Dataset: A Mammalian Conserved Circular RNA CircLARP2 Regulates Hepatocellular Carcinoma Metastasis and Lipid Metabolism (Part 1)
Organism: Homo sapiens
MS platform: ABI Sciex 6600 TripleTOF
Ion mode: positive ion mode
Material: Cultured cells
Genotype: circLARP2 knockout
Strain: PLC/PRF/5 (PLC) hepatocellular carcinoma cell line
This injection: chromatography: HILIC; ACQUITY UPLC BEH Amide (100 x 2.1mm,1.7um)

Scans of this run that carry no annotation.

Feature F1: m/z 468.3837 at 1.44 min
# m/z | intensity
81.0305 | 25
89.0590 | 100
133.0829 | 25
283.1702 | 25

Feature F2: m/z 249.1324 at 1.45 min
# m/z | intensity
59.0496 | 50
69.0663 | 50
81.0420 | 50
83.0479 | 50
88.0237 | 100
148.0778 | 50
171.0737 | 50
189.1152 | 50
219.1273 | 100

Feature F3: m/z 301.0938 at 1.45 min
# m/z | intensity
45.0372 | 25
46.0366 | 8
63.0043 | 8
71.0836 | 8
75.0215 | 8
89.0564 | 17
90.0657 | 25
133.0732 | 8
134.0851 | 8
136.0661 | 100
137.0695 | 25
168.1037 | 8
168.1128 | 8
169.1182 | 17

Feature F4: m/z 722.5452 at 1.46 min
# m/z | intensity
184.0612 | 6
359.2480 | 11
359.2666 | 6
722.5380 | 100

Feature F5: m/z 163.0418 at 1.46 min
# m/z | intensity
45.0363 | 100
57.0688 | 67
77.0395 | 67
79.0506 | 33
84.0794 | 67
88.0355 | 33
107.0544 | 33
117.0630 | 67
130.0576 | 67
135.0599 | 33

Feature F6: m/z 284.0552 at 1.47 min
# m/z | intensity
45.0306 | 100
60.0799 | 100
71.0824 | 50
89.0537 | 50
89.0643 | 50
122.0595 | 50
133.0862 | 50
172.1580 | 50
181.0576 | 50
200.2269 | 50
210.0683 | 100
211.0858 | 100
213.1283 | 50
221.0536 | 50
239.0778 | 50
266.0751 | 50

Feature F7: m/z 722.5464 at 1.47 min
# m/z | intensity
359.2613 | 9
581.4897 | 9
598.4906 | 9
722.5531 | 100

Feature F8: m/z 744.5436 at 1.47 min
# m/z | intensity
184.0708 | 100
184.0860 | 39
603.5030 | 26
603.5168 | 26
603.5479 | 39
722.5720 | 13

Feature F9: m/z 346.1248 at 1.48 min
# m/z | intensity
43.0537 | 8
45.0353 | 15
58.0625 | 8
71.0836 | 15
74.0570 | 15
85.1044 | 8
86.0625 | 15
88.0791 | 15
89.0630 | 30
90.0618 | 15
100.0486 | 23
102.0942 | 15
115.0346 | 8
118.0794 | 8
122.0767 | 15
256.2629 | 15
270.2795 | 15
284.2853 | 77
298.3099 | 100
310.2839 | 15
318.2829 | 15
328.3236 | 23

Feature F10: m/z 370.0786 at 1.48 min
# m/z | intensity
89.0604 | 100
162.0432 | 50
170.0718 | 50
220.0625 | 100
270.0693 | 50
298.3026 | 50
324.3256 | 50
338.0912 | 100
346.3315 | 50

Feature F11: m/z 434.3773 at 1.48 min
# m/z | intensity
45.0316 | 66
73.0459 | 13
89.0577 | 100
90.0591 | 26
124.9926 | 13
133.0912 | 39
134.0819 | 13
134.0916 | 13
177.1199 | 13
179.1154 | 13
328.3109 | 26
372.3362 | 13
392.9921 | 13
417.2311 | 13
434.3731 | 86

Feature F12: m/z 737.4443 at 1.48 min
# m/z | intensity
160.0353 | 100
335.1212 | 50
719.3878 | 50
719.4557 | 100
719.4821 | 50

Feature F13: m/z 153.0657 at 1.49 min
# m/z | intensity
63.0222 | 20
65.0394 | 20
77.0322 | 20
80.0482 | 100
80.0596 | 20
107.0472 | 20
107.0573 | 60
107.0675 | 40
107.0748 | 20
108.0469 | 60
108.0527 | 20
135.0583 | 20
136.0481 | 40

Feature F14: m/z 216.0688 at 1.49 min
# m/z | intensity
95.0485 | 100
107.0457 | 100
125.0696 | 100
147.0673 | 100
157.0733 | 100
170.0699 | 100

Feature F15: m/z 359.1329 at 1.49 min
# m/z | intensity
57.0667 | 50
57.0731 | 50
73.0231 | 50
73.0315 | 50
88.0725 | 50
109.1084 | 50
117.0479 | 50
147.1184 | 50
181.0728 | 50
184.0232 | 50
199.0674 | 50
243.0750 | 50
257.0914 | 50
264.0277 | 50
265.0059 | 50
285.1033 | 100
341.0224 | 50
341.3417 | 50
342.0768 | 50
359.1363 | 100

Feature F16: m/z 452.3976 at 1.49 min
# m/z | intensity
89.0551 | 50
98.9777 | 50
133.0863 | 50
239.1475 | 100

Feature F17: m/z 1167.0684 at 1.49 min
# m/z | intensity
775.0685 | 100
775.1194 | 100
790.9976 | 100

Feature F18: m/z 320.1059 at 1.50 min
# m/z | intensity
89.0577 | 67
258.2756 | 67
272.2885 | 100

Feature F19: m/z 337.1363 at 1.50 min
# m/z | intensity
116.0390 | 33
162.0342 | 67
162.0503 | 33
172.1230 | 33
176.0704 | 100
177.0993 | 33
205.1060 | 33
263.0832 | 33
278.0670 | 33
278.0788 | 33

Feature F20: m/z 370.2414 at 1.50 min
# m/z | intensity
45.0325 | 50
89.0630 | 100
98.0613 | 50
177.1143 | 100
231.0741 | 50
352.3091 | 50

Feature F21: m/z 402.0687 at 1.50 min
# m/z | intensity
61.0049 | 33
75.0203 | 33
89.0511 | 33
267.0112 | 100
283.2603 | 33
299.2693 | 33

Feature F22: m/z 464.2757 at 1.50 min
# m/z | intensity
341.0250 | 50
343.0130 | 100

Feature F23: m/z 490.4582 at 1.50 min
# m/z | intensity
351.3154 | 33
351.3312 | 33
490.4616 | 100

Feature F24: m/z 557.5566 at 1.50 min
# m/z | intensity
256.2561 | 25
340.3584 | 25
557.5604 | 100

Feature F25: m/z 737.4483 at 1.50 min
# m/z | intensity
160.0423 | 33
719.4593 | 33
719.5007 | 33
737.4590 | 100

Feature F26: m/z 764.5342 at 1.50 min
# m/z | intensity
184.0689 | 50
184.0804 | 50
387.2771 | 25
623.4564 | 25
623.4704 | 25
623.5161 | 100
623.5651 | 50
764.5377 | 75

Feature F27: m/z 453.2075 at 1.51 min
# m/z | intensity
133.0830 | 100
209.1996 | 100
233.0821 | 100
239.1517 | 100

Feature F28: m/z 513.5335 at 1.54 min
# m/z | intensity
89.0630 | 75
136.0480 | 25
228.2290 | 25
256.2650 | 100
256.2762 | 25
284.2946 | 100
367.1022 | 25

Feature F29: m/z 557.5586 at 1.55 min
# m/z | intensity
61.0060 | 11
89.0563 | 11
136.0611 | 100
145.0242 | 11
256.2604 | 11
256.2717 | 11
371.2466 | 11
399.0262 | 22
399.0403 | 11
414.9948 | 11
557.5632 | 75

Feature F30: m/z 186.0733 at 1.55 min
# m/z | intensity
43.0518 | 25
57.0656 | 25
84.0446 | 100
168.0599 | 25

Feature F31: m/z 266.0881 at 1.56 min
# m/z | intensity
44.0095 | 20
134.0622 | 20
136.0611 | 100
185.0615 | 20
249.1946 | 20
257.2602 | 20

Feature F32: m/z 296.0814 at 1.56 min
# m/z | intensity
87.0389 | 50
101.0603 | 100
136.0529 | 100
149.0162 | 50
150.0748 | 50
164.0905 | 100
178.0673 | 50

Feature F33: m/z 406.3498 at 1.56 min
# m/z | intensity
196.0965 | 5
238.2505 | 5
256.2604 | 5
288.1411 | 5
293.1600 | 5
300.2617 | 5
300.2885 | 50
344.2970 | 16
344.3205 | 30
344.3387 | 11
406.3437 | 100

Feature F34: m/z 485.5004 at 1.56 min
# m/z | intensity
256.2581 | 100
485.5007 | 20

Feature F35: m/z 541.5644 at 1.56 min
# m/z | intensity
133.0845 | 28
134.0834 | 14
164.9195 | 28
177.1085 | 14
256.2581 | 92
284.2708 | 14
284.2874 | 41
284.3111 | 41
312.3315 | 74
328.1833 | 14
340.3607 | 14
399.0150 | 14
456.9731 | 14
457.0061 | 14
541.5636 | 100

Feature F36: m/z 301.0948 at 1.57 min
# m/z | intensity
45.0306 | 11
46.0405 | 6
63.0110 | 11
64.0088 | 6
70.0660 | 11
77.0210 | 11
82.0712 | 6
84.0498 | 6
89.0577 | 17
90.0577 | 11
95.0799 | 6
97.0273 | 6
119.0279 | 6
133.0846 | 11
134.0867 | 17
135.1105 | 6
136.0595 | 100
137.0678 | 61
138.0600 | 11
138.0683 | 6
147.0229 | 6
168.1147 | 11

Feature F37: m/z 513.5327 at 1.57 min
# m/z | intensity
89.0537 | 10
89.0617 | 10
256.2628 | 85
284.2852 | 55
284.3065 | 29
312.3118 | 10
327.1939 | 10
513.5253 | 100

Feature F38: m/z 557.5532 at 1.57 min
# m/z | intensity
89.0577 | 50
134.0867 | 100
256.2628 | 100
284.2899 | 100
371.2197 | 50
372.2330 | 50
399.0489 | 50
415.0008 | 50

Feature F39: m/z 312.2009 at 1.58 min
# m/z | intensity
45.0344 | 50
57.0688 | 50
60.0777 | 50
83.0825 | 50
87.0442 | 50
136.0677 | 100
182.0592 | 50
232.0856 | 50
267.2155 | 50

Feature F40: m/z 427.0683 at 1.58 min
# m/z | intensity
85.0253 | 100
219.9685 | 100
219.9810 | 100

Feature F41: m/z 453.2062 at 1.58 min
# m/z | intensity
89.0617 | 14
133.0830 | 14
239.1539 | 7
251.1462 | 7
453.2112 | 100

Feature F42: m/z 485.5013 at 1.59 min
# m/z | intensity
228.2375 | 24
256.2605 | 100
284.2757 | 8
399.9982 | 8
441.4803 | 8

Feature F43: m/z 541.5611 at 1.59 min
# m/z | intensity
221.1372 | 7
228.2248 | 7
256.2628 | 69
284.2828 | 21
284.3017 | 28
312.3117 | 28
312.3242 | 100
312.3416 | 28
328.1808 | 7
398.9955 | 7
399.0151 | 14
456.9943 | 7
541.5605 | 65

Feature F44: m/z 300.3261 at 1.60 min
# m/z | intensity
45.0334 | 4
63.0076 | 4
77.0247 | 3
89.0603 | 8
133.0878 | 2
136.0612 | 100
137.0612 | 9
138.0682 | 3
168.1164 | 2

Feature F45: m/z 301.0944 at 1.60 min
# m/z | intensity
45.0362 | 11
57.0295 | 4
63.0043 | 8
63.0099 | 4
64.0032 | 4
64.0121 | 8
70.0589 | 4
75.0191 | 4
89.0590 | 15
90.0564 | 4
97.0259 | 8
98.0334 | 4
120.0173 | 4
134.0818 | 4
136.0595 | 100
137.0645 | 81
138.0682 | 8
168.1092 | 4
169.1109 | 11
185.0462 | 4

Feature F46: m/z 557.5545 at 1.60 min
# m/z | intensity
90.0590 | 33
256.2515 | 33
284.2899 | 33
330.3482 | 100
371.2305 | 67
372.2329 | 33
399.0320 | 33
414.9864 | 33
415.0150 | 67

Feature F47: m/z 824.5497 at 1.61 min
# m/z | intensity
765.4429 | 100
765.4701 | 50
765.5012 | 100

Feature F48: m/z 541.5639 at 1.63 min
# m/z | intensity
89.0630 | 20
133.0750 | 4
133.0863 | 20
134.0900 | 12
136.0580 | 4
163.0411 | 4
164.9089 | 4
177.1087 | 8
228.2292 | 8
228.2483 | 4
256.2585 | 100
284.3044 | 70
298.0892 | 8
298.1061 | 8
312.3269 | 96
327.1764 | 8
327.1916 | 8
327.2043 | 16
328.2066 | 16
399.0323 | 46
399.0548 | 8
456.9857 | 12

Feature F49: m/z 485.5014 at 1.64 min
# m/z | intensity
228.2355 | 5
256.2606 | 100
284.2947 | 5

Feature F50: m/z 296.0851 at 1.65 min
# m/z | intensity
43.0196 | 11
46.0672 | 11
59.0507 | 23
61.0093 | 11
75.0288 | 11
87.0442 | 23
89.0564 | 11
109.0703 | 11
109.1040 | 11
136.0645 | 100
143.0158 | 23
149.0232 | 23
162.0789 | 11
164.0348 | 11
164.0870 | 34
177.0619 | 11
178.0693 | 23
178.0806 | 11
278.0881 | 11
296.0811 | 11

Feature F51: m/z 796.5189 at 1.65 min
# m/z | intensity
184.0727 | 16
654.5392 | 8
711.5807 | 8
737.4209 | 16
737.4629 | 16
737.5087 | 16
737.5353 | 16
753.4578 | 8
796.5164 | 100

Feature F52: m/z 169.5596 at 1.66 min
# m/z | intensity
77.0382 | 11
79.0505 | 7
81.0545 | 5
95.0702 | 2
96.0827 | 3
106.0693 | 4
124.0734 | 10
134.0589 | 100
150.0557 | 2
152.0713 | 13

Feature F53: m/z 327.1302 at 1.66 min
# m/z | intensity
45.0324 | 35
68.0516 | 12
89.0563 | 100
98.9817 | 35
100.0471 | 35
133.0877 | 35
152.0540 | 12
153.0798 | 23
195.0784 | 12
208.0748 | 12
215.0216 | 23
233.0260 | 23
233.0475 | 12
251.0301 | 12
251.0524 | 12
310.0705 | 12

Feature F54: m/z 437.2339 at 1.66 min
# m/z | intensity
112.9998 | 3
285.1052 | 3
437.2296 | 100

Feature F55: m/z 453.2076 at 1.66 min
# m/z | intensity
89.0549 | 8
90.0656 | 4
208.1741 | 4
435.3394 | 4
453.2136 | 100

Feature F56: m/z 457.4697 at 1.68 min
# m/z | intensity
80.9446 | 7
200.2049 | 7
228.2374 | 98
256.2604 | 100
284.2779 | 7
284.2945 | 13
284.3040 | 7
399.0206 | 13
399.0515 | 7
457.4748 | 26

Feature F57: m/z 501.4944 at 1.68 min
# m/z | intensity
136.0677 | 67
228.2310 | 67
228.2438 | 67
256.2649 | 100
272.2581 | 33
399.0430 | 33
400.0205 | 33
501.4987 | 100

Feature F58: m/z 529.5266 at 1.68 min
# m/z | intensity
256.2536 | 100
256.2716 | 60
284.3016 | 20
284.3111 | 20
300.2812 | 40

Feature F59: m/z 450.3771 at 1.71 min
# m/z | intensity
70.0601 | 16
300.2764 | 16
344.3127 | 31
344.3232 | 31
359.3784 | 16
394.1012 | 16
450.3765 | 100

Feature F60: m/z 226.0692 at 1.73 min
# m/z | intensity
55.0550 | 100
57.0698 | 67
69.0685 | 100
77.0381 | 33
79.0492 | 33
81.0671 | 33
83.0875 | 67
86.0635 | 67
93.0708 | 67
95.0866 | 67
96.0813 | 67
97.0631 | 33
97.1019 | 67
107.0847 | 33
114.0958 | 33
124.0546 | 33
124.1062 | 33
125.0928 | 33
128.1080 | 33
138.1258 | 33
